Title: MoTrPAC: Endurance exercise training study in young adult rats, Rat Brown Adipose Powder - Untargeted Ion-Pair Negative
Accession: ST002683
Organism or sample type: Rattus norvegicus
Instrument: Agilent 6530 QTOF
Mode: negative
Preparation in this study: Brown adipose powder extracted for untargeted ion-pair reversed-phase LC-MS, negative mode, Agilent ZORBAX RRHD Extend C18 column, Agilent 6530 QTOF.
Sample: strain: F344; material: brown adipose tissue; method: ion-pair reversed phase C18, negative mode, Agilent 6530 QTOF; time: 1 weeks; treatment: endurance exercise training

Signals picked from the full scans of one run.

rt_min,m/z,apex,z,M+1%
7.58,311.016,8.9e3,-,-
7.58,313.990,6.7e3,-,-
7.58,490.990,4.9e3,-,-
7.58,415.002,4.7e3,-,-
7.58,393.019,3.9e3,-,-
7.58,450.987,2.5e3,-,-
7.58,236.949,2.4e3,-,-
7.60,277.124,4.5e3,-,-
7.60,390.144,4.4e3,-,-
7.60,572.989,3.6e3,-,-
7.62,199.023,5.0e3,-,-
7.62,340.119,4.6e3,-,-
7.62,368.978,2.6e3,-,-
7.63,374.993,7.6e3,1,18
7.63,456.995,5.3e3,-,-
7.63,99.927,4.4e3,-,-
7.63,347.014,4.0e3,-,-
7.63,258.991,3.7e3,-,-
7.63,292.991,3.7e3,-,-
7.63,334.978,2.9e3,-,-
7.63,201.999,2.9e3,-,-
7.63,221.030,2.8e3,-,-
7.63,385.019,2.4e3,-,-
7.65,132.925,9.9e3,-,-
7.65,115.921,6.6e3,-,-
7.65,103.041,3.1e3,-,-
7.65,426.023,3.1e3,-,-
7.67,236.972,8.9e3,1,22
7.67,219.978,6.6e3,-,-
7.67,176.988,4.2e3,-,-
7.67,117.929,3.3e3,-,-
7.67,662.987,2.7e3,-,-
7.68,505.001,1.1e4,-,-
7.68,398.982,1.1e4,1,16
7.68,387.027,9.7e3,-,-
7.68,416.983,5.8e3,-,-
7.68,176.990,4.2e3,-,-
7.68,223.021,4.1e3,-,-
7.68,438.985,3.6e3,-,-
7.68,445.010,2.9e3,-,-
7.68,520.990,2.8e3,-,-
7.68,562.981,2.6e3,-,-
7.68,119.036,2.4e3,-,-
7.70,372.171,5.9e3,-,-
7.70,454.174,5.6e3,-,-
7.70,511.018,3.4e3,-,-
7.70,188.019,3.2e3,-,-
7.70,378.188,3.0e3,-,-
7.70,261.030,3.0e3,-,-
7.70,185.044,3.0e3,-,-
7.70,376.121,2.9e3,-,-
7.70,299.160,2.8e3,-,-
7.70,300.010,2.6e3,-,-
7.70,400.082,2.4e3,-,-
7.72,407.019,1.1e4,1,18
7.72,463.013,1.1e4,-,-
7.72,489.023,9.0e3,-,-
7.72,480.986,8.3e3,1,18
7.72,378.101,8.2e3,1,16
7.72,316.980,8.0e3,-,-
7.72,296.185,7.4e3,-,-
7.72,306.049,7.2e3,-,-
7.72,498.985,7.0e3,-,-
7.72,440.964,5.7e3,-,-
7.72,522.967,5.2e3,1,39
7.72,469.030,4.8e3,-,-
7.72,580.987,4.6e3,1,27
7.72,347.011,4.5e3,-,-
7.72,651.038,4.4e3,-,-
7.72,629.055,4.0e3,-,-
7.72,464.986,3.8e3,-,-
7.72,673.019,3.6e3,-,-
7.72,604.970,3.4e3,1,29
7.72,444.973,3.3e3,-,-
7.72,571.026,3.2e3,-,-
7.72,622.975,3.1e3,-,-
7.72,545.014,3.0e3,-,-
7.72,518.952,2.9e3,-,-
7.72,540.971,2.9e3,-,-
7.72,478.954,2.5e3,-,-
7.72,688.995,2.5e3,-,-
7.72,536.177,2.5e3,-,-
7.72,472.146,2.5e3,-,-
7.72,538.997,2.5e3,-,-
7.73,409.994,6.8e3,1,27
7.73,587.003,5.2e3,-,-
7.73,511.228,4.7e3,1,35
7.73,434.951,3.7e3,-,-
7.73,301.982,3.5e3,-,-
7.73,565.001,3.5e3,-,-
7.73,556.972,3.5e3,-,-
7.73,494.201,3.4e3,-,-
7.73,119.948,3.3e3,-,-
7.73,418.093,3.1e3,-,-
7.73,382.988,3.0e3,-,-
7.73,215.922,2.6e3,-,-
7.73,446.968,2.4e3,-,-
7.75,598.958,4.2e3,-,-
7.75,318.977,3.6e3,-,-
7.75,425.974,3.5e3,-,-
7.75,343.032,3.0e3,-,-
7.75,277.182,2.8e3,-,-
7.75,491.999,2.8e3,-,-
7.75,375.149,2.4e3,-,-
7.77,507.978,3.4e3,1,42
7.78,143.992,9.7e3,-,-
7.78,344.000,4.9e3,-,-
7.78,363.007,3.9e3,-,-
7.78,383.984,3.7e3,-,-
7.78,237.952,3.3e3,-,-
7.78,343.969,3.1e3,-,-
7.80,282.959,6.0e3,-,-
7.80,429.017,3.6e3,-,-
7.80,348.965,3.0e3,-,-
7.80,194.938,2.7e3,-,-
7.80,512.969,2.5e3,-,-
7.82,285.933,2.7e3,-,-
7.82,451.001,2.5e3,-,-
7.83,96.970,1.3e4,-,-
7.83,168.991,8.2e3,-,-
7.83,253.969,7.5e3,-,-
7.83,360.972,6.7e3,-,-
7.83,338.989,5.3e3,-,-
7.83,200.955,4.8e3,-,-
7.83,279.916,2.5e3,-,-
7.85,268.916,3.4e3,-,-
7.88,583.059,8.3e3,1,18
7.88,599.986,4.6e3,-,-
7.90,449.058,1.3e4,1,15
7.90,839.042,1.2e4,1,27
7.90,429.989,9.2e3,-,-
7.90,1163.079,6.5e3,1,38
7.90,861.026,6.4e3,1,23
7.90,503.000,6.4e3,-,-
7.90,511.037,5.9e3,1,27
7.90,685.012,5.1e3,-,-
7.90,481.017,4.9e3,-,-
7.90,441.945,4.8e3,-,-
7.90,1185.058,4.8e3,1,33
7.90,1031.027,3.5e3,1,47
7.90,471.040,2.9e3,-,-
7.90,520.972,2.9e3,-,-
7.90,855.007,2.8e3,-,-
7.90,528.019,2.7e3,-,-
7.90,553.046,2.5e3,-,-
7.90,221.955,2.4e3,-,-
7.92,754.024,1.2e4,1,21
7.92,386.024,1.2e4,-,-
7.92,427.013,1.1e4,1,15
7.92,423.970,1.1e4,-,-
7.92,486.967,7.6e3,1,17
7.92,1009.047,6.9e3,1,38
7.92,78.960,6.8e3,-,-
7.92,438.970,6.6e3,1,28
7.92,748.006,5.9e3,1,29
7.92,280.023,5.3e3,-,-
7.92,302.003,5.2e3,-,-
7.92,442.986,4.2e3,1,17
7.92,691.028,4.0e3,1,28
7.92,769.990,3.7e3,-,-
7.92,509.016,3.5e3,-,-
7.92,524.981,3.1e3,-,-
7.92,211.001,3.1e3,-,-
7.92,523.948,2.9e3,-,-
7.92,1094.025,2.8e3,1,55
7.92,842.054,2.8e3,-,-
7.92,789.004,2.5e3,-,-
7.92,745.031,2.4e3,-,-
7.93,492.984,9.6e3,1,17
7.93,983.994,4.9e3,-,-
7.93,505.975,4.1e3,-,-
7.93,1100.043,3.9e3,-,-
7.93,483.993,3.8e3,-,-
7.93,767.022,3.1e3,-,-
7.93,508.950,3.0e3,1,23
7.93,789.072,2.6e3,-,-
7.93,527.961,2.6e3,-,-
7.93,832.983,2.6e3,-,-
7.95,301.976,3.0e3,-,-
8.00,1019.050,5.0e3,1,41
8.00,1056.039,4.9e3,-,-
8.00,780.121,4.3e3,1,27
8.00,708.020,3.4e3,1,32
8.00,510.945,2.9e3,-,-
8.02,516.999,5.5e3,1,23
8.02,1034.060,5.4e3,1,49
8.02,447.950,4.6e3,-,-
8.02,801.990,3.8e3,-,-
8.02,376.092,2.8e3,-,-
8.03,368.996,1.2e4,1,14
8.03,1065.040,1.2e4,-,-
8.03,1102.030,1.0e4,1,46
8.03,446.934,1.0e4,-,-
8.03,1065.575,5.0e3,-,-
8.03,1087.021,4.7e3,-,-
8.03,434.040,4.5e3,-,-
8.03,96.963,3.9e3,-,-
8.03,532.008,3.7e3,1,25
8.03,980.949,3.7e3,-,-
8.03,1058.579,3.7e3,-,-
